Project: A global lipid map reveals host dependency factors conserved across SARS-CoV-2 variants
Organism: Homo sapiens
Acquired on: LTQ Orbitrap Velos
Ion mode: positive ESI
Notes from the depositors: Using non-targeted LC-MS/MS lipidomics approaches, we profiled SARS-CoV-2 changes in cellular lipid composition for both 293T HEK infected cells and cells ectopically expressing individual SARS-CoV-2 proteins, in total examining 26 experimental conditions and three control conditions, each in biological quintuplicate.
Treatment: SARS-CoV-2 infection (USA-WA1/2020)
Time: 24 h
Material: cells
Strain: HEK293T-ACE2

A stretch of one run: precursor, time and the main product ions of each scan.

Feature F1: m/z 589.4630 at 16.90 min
n             Ion m/z       Intensity [%]
=========================================
1             251.276       5
2             253.209       4
3             259.099       5
4             265.163       5
5             313.256       100
6             327.327       37
7             339.325       4
8             461.440       4
9             501.528       4
10            515.667       4
11            529.488       10
12            530.819       5
13            531.445       39
14            543.550       7
15            553.526       9
16            570.664       21
17            571.542       74
18            572.518       8

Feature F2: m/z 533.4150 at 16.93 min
n             Ion m/z       Intensity [%]
=========================================
1             111.121       10
2             112.129       4
3             122.970       2
4             125.130       6
5             167.164       6
6             185.107       5
7             186.202       2
8             273.187       18
9             274.191       19
10            275.169       32
11            291.225       11
12            292.189       16
13            293.145       24
14            345.268       22
15            346.271       49
16            347.242       100
17            514.249       16
18            515.358       37

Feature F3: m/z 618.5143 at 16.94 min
n             Ion m/z       Intensity [%]
=========================================
1             516.385       5
2             518.670       3
3             530.526       4
4             531.575       17
5             544.393       3
6             556.637       5
7             558.499       6
8             559.708       3
9             560.786       5
10            572.543       7
11            573.416       5
12            576.717       3
13            582.531       15
14            583.480       4
15            588.600       4
16            590.504       6
17            600.451       100
18            601.483       12

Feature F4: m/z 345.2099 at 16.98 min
n             Ion m/z       Intensity [%]
=========================================
1             87.085        3
2             89.036        11
3             95.126        3
4             97.092        80
5             104.991       100
6             106.990       7
7             109.055       4
8             111.124       81
9             115.071       6
10            125.094       13
11            158.978       36
12            161.031       3
13            167.170       9
14            169.133       9
15            177.048       3
16            185.215       13
17            255.177       8
18            273.171       89

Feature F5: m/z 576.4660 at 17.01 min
n             Ion m/z       Intensity [%]
=========================================
1             121.062       6
2             135.010       9
3             137.131       7
4             149.183       8
5             151.098       9
6             153.116       4
7             163.121       6
8             165.119       7
9             221.176       5
10            237.135       6
11            239.155       42
12            247.206       24
13            265.209       100
14            297.282       3
15            321.262       15
16            503.512       15
17            521.612       3
18            557.546       3

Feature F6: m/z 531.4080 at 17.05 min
n             Ion m/z       Intensity [%]
=========================================
1             97.092        1
2             111.106       7
3             123.068       3
4             125.149       2
5             167.153       4
6             169.178       1
7             185.186       4
8             273.158       35
9             290.048       1
10            291.148       27
11            345.201       100
12            363.285       2
13            512.581       6
14            513.396       21

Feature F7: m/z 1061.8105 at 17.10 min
n             Ion m/z       Intensity [%]
=========================================
1             220.216       10
2             286.197       41
3             415.190       27
4             552.476       8
5             591.670       32
6             702.747       11
7             729.448       14
8             735.863       60
9             817.445       16
10            819.914       18
11            915.639       5
12            930.358       24
13            961.711       25
14            972.886       7
15            1043.060      34
16            1043.845      100
17            1044.867      21
18            1061.802      26

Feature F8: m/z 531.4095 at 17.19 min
n             Ion m/z       Intensity [%]
=========================================
1             111.099       7
2             123.029       2
3             125.050       3
4             167.160       4
5             169.089       2
6             185.224       4
7             255.219       2
8             273.149       42
9             291.123       30
10            293.269       2
11            321.303       82
12            322.033       1
13            345.232       100
14            349.351       3
15            363.291       1
16            511.536       2
17            513.299       40
18            514.282       1

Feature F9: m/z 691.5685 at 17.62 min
n             Ion m/z       Intensity [%]
=========================================
1             184.018       100
2             185.056       32
3             186.025       14
4             631.514       3
5             645.618       1
6             671.486       1
7             672.626       4
8             673.668       13
9             674.333       2

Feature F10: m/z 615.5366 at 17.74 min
n             Ion m/z       Intensity [%]
=========================================
1             93.070        45
2             95.086        68
3             97.065        11
4             97.101        22
5             107.086       36
6             109.102       42
7             111.117       11
8             119.086       12
9             121.102       34
10            123.117       24
11            131.086       12
12            135.117       24
13            137.133       10
14            159.117       12
15            191.180       22
16            327.290       42
17            341.306       100
18            615.532       55

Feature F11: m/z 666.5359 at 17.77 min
n             Ion m/z       Intensity [%]
=========================================
1             104.107       1
2             184.074       100
3             185.078       29
4             186.078       12
5             666.541       1

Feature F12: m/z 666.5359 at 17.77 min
n             Ion m/z       Intensity [%]
=========================================
1             184.036       100
2             185.023       30
3             186.035       12
4             648.578       3

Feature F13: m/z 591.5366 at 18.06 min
n             Ion m/z       Intensity [%]
=========================================
1             135.076       13
2             149.177       9
3             153.140       8
4             165.201       9
5             233.217       11
6             247.276       24
7             251.216       47
8             253.307       39
9             265.223       100
10            267.254       15
11            279.296       9
12            321.316       9
13            341.335       29
14            517.464       23
15            535.412       9
16            572.615       23
17            573.510       70
18            574.503       36

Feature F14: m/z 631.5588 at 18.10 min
n             Ion m/z       Intensity [%]
=========================================
1             145.104       18
2             163.136       28
3             175.194       24
4             189.199       19
5             267.255       24
6             268.214       26
7             272.201       32
8             273.277       18
9             289.233       33
10            290.268       49
11            328.216       18
12            341.338       25
13            342.356       19
14            345.307       62
15            346.287       100
16            347.246       73
17            557.588       33
18            613.627       65

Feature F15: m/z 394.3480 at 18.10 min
n             Ion m/z       Intensity [%]
=========================================
1             111.145       6
2             134.160       12
3             164.172       11
4             237.211       9
5             302.338       6
6             322.154       26
7             323.273       45
8             330.333       7
9             332.269       15
10            334.402       10
11            336.280       12
12            337.229       6
13            358.264       7
14            359.251       20
15            364.340       8
16            366.425       6
17            376.246       100
18            377.271       21

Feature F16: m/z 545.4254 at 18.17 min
n             Ion m/z       Intensity [%]
=========================================
1             105.082       2
2             123.050       7
3             125.123       10
4             167.106       5
5             183.226       2
6             185.199       3
7             199.224       5
8             273.154       41
9             287.201       38
10            291.117       24
11            305.248       29
12            345.228       100
13            359.269       90
14            377.433       3
15            485.283       3
16            526.679       18
17            527.490       74
18            528.480       3

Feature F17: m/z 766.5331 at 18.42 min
n             Ion m/z       Intensity [%]
=========================================
1             184.028       23
2             340.373       1
3             583.547       10
4             623.534       11
5             624.607       21
6             625.560       100
7             707.425       50
8             748.653       2
9             749.536       3

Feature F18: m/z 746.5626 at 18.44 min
n             Ion m/z       Intensity [%]
=========================================
1             166.022       1
2             184.025       100
3             185.003       19
4             186.123       4
5             362.224       15
6             385.247       7
7             621.601       2
8             622.543       1
9             685.496       1
10            686.639       1
11            727.777       5
12            728.776       7

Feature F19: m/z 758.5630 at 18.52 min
n             Ion m/z       Intensity [%]
=========================================
1             184.000       100
2             184.999       25
3             186.029       8
4             670.684       2
5             695.620       1
6             698.738       2
7             699.750       2
8             714.689       1
9             739.681       6
10            740.764       12

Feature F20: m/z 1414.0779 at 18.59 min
n             Ion m/z       Intensity [%]
=========================================
1             705.205       2
2             706.579       95
3             707.555       100
4             708.544       17
5             720.546       13
6             721.591       15
7             722.559       3
8             792.613       1
9             889.642       4
10            890.615       7
11            891.625       2
12            1354.059      4
13            1355.125      2

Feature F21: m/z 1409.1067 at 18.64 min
n             Ion m/z       Intensity [%]
=========================================
1             685.571       3
2             701.922       1
3             703.504       69
4             704.456       6
5             706.470       93
6             707.492       1
7             717.716       4
8             720.592       11
9             809.571       2
10            830.645       1
11            886.559       3
12            887.922       7
13            888.975       22
14            889.630       100

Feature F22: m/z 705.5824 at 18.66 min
n             Ion m/z       Intensity [%]
=========================================
1             118.138       1
2             134.828       2
3             177.020       2
4             184.074       100
5             185.078       25
6             186.079       13
7             193.241       1
8             213.849       2
9             261.069       1
10            281.080       2
11            341.168       1
12            446.683       2
13            453.853       1
14            538.338       2
15            554.587       2
16            596.193       1
17            664.949       2
18            679.884       1

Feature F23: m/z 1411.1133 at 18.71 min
n             Ion m/z       Intensity [%]
=========================================
1             703.657       1
2             704.668       4
3             706.511       100
4             707.555       35
5             708.533       4
6             709.513       2
7             720.528       13
8             721.594       4
9             791.656       1
10            830.720       1
11            889.452       7
12            890.612       6
13            891.586       6
14            892.576       2
15            1352.889      2
16            1353.944      2

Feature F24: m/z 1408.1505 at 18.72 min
n             Ion m/z       Intensity [%]
=========================================
1             685.704       2
2             686.589       3
3             702.263       4
4             703.620       78
5             704.633       100
6             705.685       28
7             717.568       4
8             718.678       3
9             886.074       17
10            886.852       50
11            887.684       61
12            888.702       34
13            1347.936      2

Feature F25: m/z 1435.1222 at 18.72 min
n             Ion m/z       Intensity [%]
=========================================
1             685.572       1
2             702.302       1
3             703.540       56
4             717.662       3
5             732.507       79
6             746.523       9
7             835.672       2
8             856.591       1
9             886.557       1
10            914.245       7
11            915.536       100
12            916.204       2
13            1376.076      2

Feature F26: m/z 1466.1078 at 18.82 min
n             Ion m/z       Intensity [%]
=========================================
1             732.611       97
2             733.559       100
3             734.538       17
4             746.555       13
5             747.570       15
6             748.562       3
7             817.580       1
8             818.682       1
9             915.709       5
10            916.633       7
11            917.702       1
12            1405.315      2
13            1406.088      5
14            1407.024      1

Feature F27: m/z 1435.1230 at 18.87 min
n             Ion m/z       Intensity [%]
=========================================
1             685.647       2
2             702.019       2
3             702.759       15
4             703.589       46
5             704.243       2
6             716.581       2
7             717.651       3
8             732.532       76
9             733.497       3
10            746.660       8
11            817.543       1
12            856.503       2
13            886.659       2
14            914.231       6
15            915.497       100
16            916.221       2
17            1374.916      2
18            1375.929      1

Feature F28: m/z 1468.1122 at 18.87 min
n             Ion m/z       Intensity [%]
=========================================
1             732.603       45
2             733.605       100
3             734.565       94
4             735.544       47
5             736.675       4
6             746.676       5
7             747.602       15
8             748.607       14
9             749.603       7
10            818.640       1
11            819.689       1
12            915.499       2
13            916.628       5
14            917.625       7
15            918.610       4
16            1407.448      4
17            1408.132      5
18            1409.054      1

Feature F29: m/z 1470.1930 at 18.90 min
n             Ion m/z       Intensity [%]
=========================================
1             720.656       2
2             732.526       94
3             733.579       7
4             734.580       8
5             735.591       9
6             736.650       6
7             737.773       13
8             738.671       60
9             746.538       9
10            749.706       2
11            752.615       4
12            817.552       2
13            856.551       1
14            914.106       4
15            914.980       22
16            915.643       100
17            916.643       2
18            1410.998      2

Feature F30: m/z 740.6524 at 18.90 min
n             Ion m/z       Intensity [%]
=========================================
1             184.046       100
2             185.051       21
3             186.068       4
4             599.505       6
5             721.722       17
6             722.687       6

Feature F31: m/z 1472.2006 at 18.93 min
n             Ion m/z       Intensity [%]
=========================================
1             721.626       2
2             732.560       71
3             733.583       69
4             734.565       15
5             737.127       2
6             738.621       58
7             739.652       56
8             740.637       11
9             746.606       7
10            747.607       8
11            752.728       3
12            753.712       3
13            913.997       2
14            915.522       93
15            916.592       100
16            917.608       19
17            922.524       3
18            1411.892      2

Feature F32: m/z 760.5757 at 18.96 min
n             Ion m/z       Intensity [%]
=========================================
1             125.000       1
2             146.982       3
3             184.074       100
4             185.078       23
5             186.078       9
6             577.565       22
7             701.557       9

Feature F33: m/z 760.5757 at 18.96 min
n             Ion m/z       Intensity [%]
=========================================
1             184.027       54
2             185.010       13
3             186.032       4
4             577.655       3
5             701.542       100
6             742.619       1

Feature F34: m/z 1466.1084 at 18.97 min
n             Ion m/z       Intensity [%]
=========================================
1             731.987       10
2             732.628       84
3             733.581       100
4             734.548       15
5             745.734       1
6             746.589       13
7             747.577       14
8             748.611       2
9             817.526       1
10            818.724       2
11            856.496       1
12            915.532       6
13            916.626       6
14            917.663       2
15            1405.268      2
16            1406.072      3
17            1407.066      1

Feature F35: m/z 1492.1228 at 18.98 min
n             Ion m/z       Intensity [%]
=========================================
1             732.560       90
2             733.561       87
3             734.534       17
4             746.574       14
5             747.617       14
6             748.714       3
7             758.560       100
8             759.572       98
9             760.564       19
10            772.576       14
11            773.600       14
12            774.710       2
13            915.570       6
14            916.590       5
15            941.686       3
16            942.645       5
17            1432.110      9
18            1433.126      3

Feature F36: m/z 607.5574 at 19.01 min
n             Ion m/z       Intensity [%]
=========================================
1             135.082       18
2             137.148       7
3             138.167       6
4             149.042       6
5             151.083       9
6             153.124       6
7             247.219       19
8             249.274       14
9             265.259       71
10            266.246       100
11            267.233       66
12            268.263       45
13            269.300       16
14            321.273       6
15            322.267       14
16            533.627       26
17            551.310       10
18            589.538       8

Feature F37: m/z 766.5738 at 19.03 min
n             Ion m/z       Intensity [%]
=========================================
1             184.022       73
2             623.548       8
3             624.593       22
4             625.528       100
5             626.189       1
6             748.662       1

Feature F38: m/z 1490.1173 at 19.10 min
n             Ion m/z       Intensity [%]
=========================================
1             731.217       2
2             732.532       92
3             733.587       2
4             746.580       13
5             756.993       2
6             758.535       100
7             759.444       1
8             772.635       12
9             817.659       1
10            843.609       2
11            915.734       6
12            940.953       2
13            941.730       5
14            1430.207      2
15            1431.089      6

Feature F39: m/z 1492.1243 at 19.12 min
n             Ion m/z       Intensity [%]
=========================================
1             732.551       93
2             733.578       86
3             734.571       17
4             746.596       12
5             747.585       14
6             748.641       3
7             758.559       94
8             759.577       100
9             760.556       20
10            772.582       15
11            773.624       16
12            774.690       4
13            915.611       5
14            916.624       5
15            941.708       4
16            942.691       7
17            1432.081      8
18            1433.072      3

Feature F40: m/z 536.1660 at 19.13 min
n             Ion m/z       Intensity [%]
=========================================
1             91.058        4
2             147.066       7
3             149.045       55
4             167.056       16
5             221.085       11
6             223.064       11
7             225.044       6
8             239.096       7
9             281.052       62
10            283.030       1
11            297.085       1
12            299.063       100
13            326.967       9
14            341.019       9
15            344.978       25
16            355.071       3
17            359.030       14
18            415.038       36

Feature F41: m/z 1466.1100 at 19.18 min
n             Ion m/z       Intensity [%]
=========================================
1             731.374       3
2             732.564       89
3             733.575       100
4             734.560       18
5             746.548       13
6             747.601       15
7             748.641       3
8             915.557       5
9             916.621       6
10            917.643       1
11            1404.881      1
12            1406.040      5
13            1407.099      1

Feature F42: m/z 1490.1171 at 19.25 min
n             Ion m/z       Intensity [%]
=========================================
1             732.502       83
2             733.447       1
3             746.489       11
4             757.098       2
5             758.537       100
6             772.549       14
7             915.522       5
8             941.002       1
9             941.678       6
10            1431.127      4

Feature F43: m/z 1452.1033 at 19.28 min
n             Ion m/z       Intensity [%]
=========================================
1             718.702       1
2             720.526       98
3             721.349       1
4             732.503       100
5             733.986       3
6             734.627       12
7             746.503       13
8             844.877       1
9             903.568       4
10            915.576       7
11            1392.480      3
12            1393.137      4

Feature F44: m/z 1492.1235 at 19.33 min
n             Ion m/z       Intensity [%]
=========================================
1             732.527       87
2             733.567       82
3             734.482       16
4             746.575       15
5             747.593       9
6             757.334       3
7             758.566       81
8             759.589       100
9             760.600       18
10            772.594       10
11            773.605       14
12            774.588       3
13            915.569       5
14            916.518       4
15            941.678       4
16            942.709       6
17            1432.041      8
18            1433.112      2

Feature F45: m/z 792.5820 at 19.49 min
n             Ion m/z       Intensity [%]
=========================================
1             184.040       100
2             185.037       26
3             186.021       10
4             481.414       2
5             482.412       1
6             550.426       2
7             551.400       6
8             552.384       9
9             651.690       4
10            733.496       3

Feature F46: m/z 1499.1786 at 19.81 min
n             Ion m/z       Intensity [%]
=========================================
1             746.546       100
2             747.566       6
3             751.967       3
4             752.922       22
5             753.654       85
6             754.654       2
7             760.121       2
8             760.721       12
9             766.603       3
10            767.620       13
11            808.542       1
12            831.781       1
13            838.419       1
14            929.064       1
15            929.690       5
16            935.652       1
17            936.672       5
18            1439.936      6

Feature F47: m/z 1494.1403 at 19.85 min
n             Ion m/z       Intensity [%]
=========================================
1             746.034       11
2             746.687       85
3             747.593       100
4             748.558       17
5             760.566       13
6             761.587       14
7             762.589       2
8             871.641       1
9             929.035       1
10            929.812       5
11            930.679       6
12            931.713       1
13            1433.430      1
14            1434.107      4
15            1435.138      1

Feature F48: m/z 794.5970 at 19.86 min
n             Ion m/z       Intensity [%]
=========================================
1             184.010       100
2             185.022       28
3             186.023       11
4             483.460       2
5             611.567       1
6             651.604       7
7             652.803       20
8             653.584       96
9             654.372       1
10            735.476       11
11            776.784       1

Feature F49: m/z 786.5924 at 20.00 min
n             Ion m/z       Intensity [%]
=========================================
1             184.054       100
2             185.058       32
3             186.103       10
4             367.191       11
5             476.381       1
6             498.459       1
7             503.267       2
8             546.305       2
9             645.505       2
10            663.513       2
11            727.579       1
12            742.256       2
13            743.408       22
14            768.742       3

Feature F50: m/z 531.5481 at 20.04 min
n             Ion m/z       Intensity [%]
=========================================
1             105.001       12
2             109.101       6
3             129.162       5
4             154.907       5
5             198.132       7
6             238.252       5
7             259.313       7
8             271.313       100
9             289.324       18
10            335.018       6
11            417.017       6

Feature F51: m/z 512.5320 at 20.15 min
n             Ion m/z       Intensity [%]
=========================================
1             242.249       3
2             258.307       10
3             270.307       100
4             288.318       18
5             482.523       2
6             494.522       4
7             512.533       11

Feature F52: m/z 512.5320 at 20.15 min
n             Ion m/z       Intensity [%]
=========================================
1             242.227       4
2             258.297       2
3             270.301       100
4             271.198       1
5             288.290       10
6             482.533       11
7             493.359       2
8             494.508       62

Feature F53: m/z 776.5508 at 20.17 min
n             Ion m/z       Intensity [%]
=========================================
1             184.098       1
2             292.335       2
3             385.273       19
4             386.306       36
5             387.308       22
6             390.313       68
7             391.309       100
8             392.285       51
9             635.572       3
10            717.662       2
11            758.590       29

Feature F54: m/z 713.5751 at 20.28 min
n             Ion m/z       Intensity [%]
=========================================
1             95.086        2
2             109.101       3
3             135.117       2
4             184.077       2
5             225.223       2
6             226.224       1
7             227.230       2
8             272.298       3
9             273.301       3
10            274.305       2
11            316.343       2
12            323.792       1
13            347.338       2
14            570.546       12
15            571.552       12
16            572.555       100
17            576.845       1

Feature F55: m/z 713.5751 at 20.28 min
n             Ion m/z       Intensity [%]
=========================================
1             570.565       12
2             571.729       24
3             572.598       100
4             695.646       1

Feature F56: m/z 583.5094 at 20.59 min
n             Ion m/z       Intensity [%]
=========================================
1             135.149       6
2             149.134       4
3             159.112       4
4             169.130       4
5             183.146       5
6             187.143       7
7             199.151       4
8             201.163       6
9             203.218       6
10            261.245       7
11            269.186       18
12            277.257       11
13            279.237       100
14            285.205       16
15            425.310       8
16            491.581       10
17            509.392       5
18            565.469       39

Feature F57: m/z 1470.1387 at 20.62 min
n             Ion m/z       Intensity [%]
=========================================
1             734.048       15
2             734.650       83
3             735.579       100
4             736.572       16
5             748.576       14
6             749.591       14
7             750.591       3
8             820.671       1
9             917.558       6
10            918.660       7
11            919.639       2
12            1409.351      1
13            1410.114      4
14            1411.064      2

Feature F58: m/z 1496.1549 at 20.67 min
n             Ion m/z       Intensity [%]
=========================================
1             734.557       92
2             735.592       85
3             736.559       12
4             748.621       13
5             749.621       13
6             750.600       2
7             760.596       93
8             761.605       100
9             762.615       16
10            774.650       11
11            775.620       15
12            776.619       2
13            917.604       5
14            918.602       7
15            943.743       3
16            944.668       7
17            1435.934      8
18            1437.146      4

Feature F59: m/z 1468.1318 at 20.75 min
n             Ion m/z       Intensity [%]
=========================================
1             705.735       3
2             706.621       2
3             707.664       3
4             731.794       1
5             732.894       7
6             734.551       100
7             735.663       5
8             736.742       3
9             737.666       2
10            748.588       18
11            760.618       2
12            761.728       3
13            763.662       1
14            819.662       2
15            917.615       11
16            918.717       7
17            919.752       4
18            1408.855      2

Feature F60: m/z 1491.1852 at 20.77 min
n             Ion m/z       Intensity [%]
=========================================
1             713.593       2
2             729.957       2
3             730.762       11
4             731.599       47
5             745.626       3
6             759.144       1
7             760.565       87
8             761.627       3
9             774.677       9
10            863.713       1
11            884.528       2
12            914.841       2
13            942.414       6
14            943.575       100
15            944.562       2
16            1432.221      2

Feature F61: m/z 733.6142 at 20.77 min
n             Ion m/z       Intensity [%]
=========================================
1             184.021       100
2             185.121       28
3             186.133       11
4             715.626       17

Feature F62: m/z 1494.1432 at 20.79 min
n             Ion m/z       Intensity [%]
=========================================
1             731.671       14
2             732.650       17
3             733.723       16
4             734.586       73
5             748.520       11
6             760.537       100
7             761.661       29
8             762.644       20
9             763.592       4
10            774.558       16
11            775.604       4
12            916.815       2
13            917.748       2
14            943.573       20
15            944.675       39
16            945.672       27
17            946.745       5
18            1435.248      4

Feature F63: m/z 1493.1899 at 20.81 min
n             Ion m/z       Intensity [%]
=========================================
1             730.436       4
2             731.623       48
3             732.652       57
4             733.657       9
5             745.708       2
6             746.722       3
7             760.023       6
8             760.642       61
9             761.593       76
10            762.569       18
11            774.629       8
12            775.673       8
13            914.439       2
14            915.705       3
15            943.126       27
16            943.759       62
17            944.663       100
18            945.661       20

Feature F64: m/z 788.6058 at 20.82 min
n             Ion m/z       Intensity [%]
=========================================
1             184.057       95
2             185.064       100
3             522.378       24
4             745.708       12
5             759.698       10

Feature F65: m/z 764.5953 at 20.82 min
n             Ion m/z       Intensity [%]
=========================================
1             125.001       1
2             184.074       100
3             185.078       46
4             186.079       47
5             187.082       12
6             188.083       2

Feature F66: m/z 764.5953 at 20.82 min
n             Ion m/z       Intensity [%]
=========================================
1             184.039       100
2             185.026       53
3             186.068       48
4             187.044       13
5             188.091       1

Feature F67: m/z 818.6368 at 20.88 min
n             Ion m/z       Intensity [%]
=========================================
1             184.012       100
2             214.171       2
3             359.433       2
4             434.188       2
5             480.259       2
6             504.454       2
7             536.298       3
8             552.459       11
9             633.563       47
10            674.545       3
11            677.563       96
12            720.548       3
13            759.633       4
14            760.557       3
15            782.323       2
16            783.293       2
17            800.695       14
18            801.599       5

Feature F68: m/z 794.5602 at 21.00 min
n             Ion m/z       Intensity [%]
=========================================
1             184.006       30
2             651.665       6
3             652.730       16
4             653.585       100

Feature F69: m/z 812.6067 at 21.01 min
n             Ion m/z       Intensity [%]
=========================================
1             184.002       100
2             185.024       25
3             186.044       10

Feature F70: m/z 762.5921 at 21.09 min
n             Ion m/z       Intensity [%]
=========================================
1             125.000       1
2             184.050       1
3             184.074       100
4             185.078       24
5             186.078       10

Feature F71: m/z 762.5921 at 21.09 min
n             Ion m/z       Intensity [%]
=========================================
1             184.061       100
2             185.041       25
3             186.077       9
4             378.381       37
5             385.291       14
6             719.577       2
7             744.656       7

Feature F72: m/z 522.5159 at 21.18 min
n             Ion m/z       Intensity [%]
=========================================
1             236.255       2
2             237.264       1
3             252.246       2
4             256.260       3
5             258.315       2
6             264.288       59
7             265.277       91
8             266.277       44
9             282.281       6
10            283.311       10
11            284.265       5
12            490.584       1
13            491.508       3
14            492.538       18
15            502.694       5
16            503.671       22
17            504.538       100

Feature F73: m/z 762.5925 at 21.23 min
n             Ion m/z       Intensity [%]
=========================================
1             125.000       1
2             184.074       100
3             184.094       2
4             184.103       1
5             185.078       24
6             186.078       10
7             762.597       4

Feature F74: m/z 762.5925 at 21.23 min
n             Ion m/z       Intensity [%]
=========================================
1             184.041       100
2             185.039       25
3             186.069       10
4             378.378       2
5             506.388       2
6             744.774       1
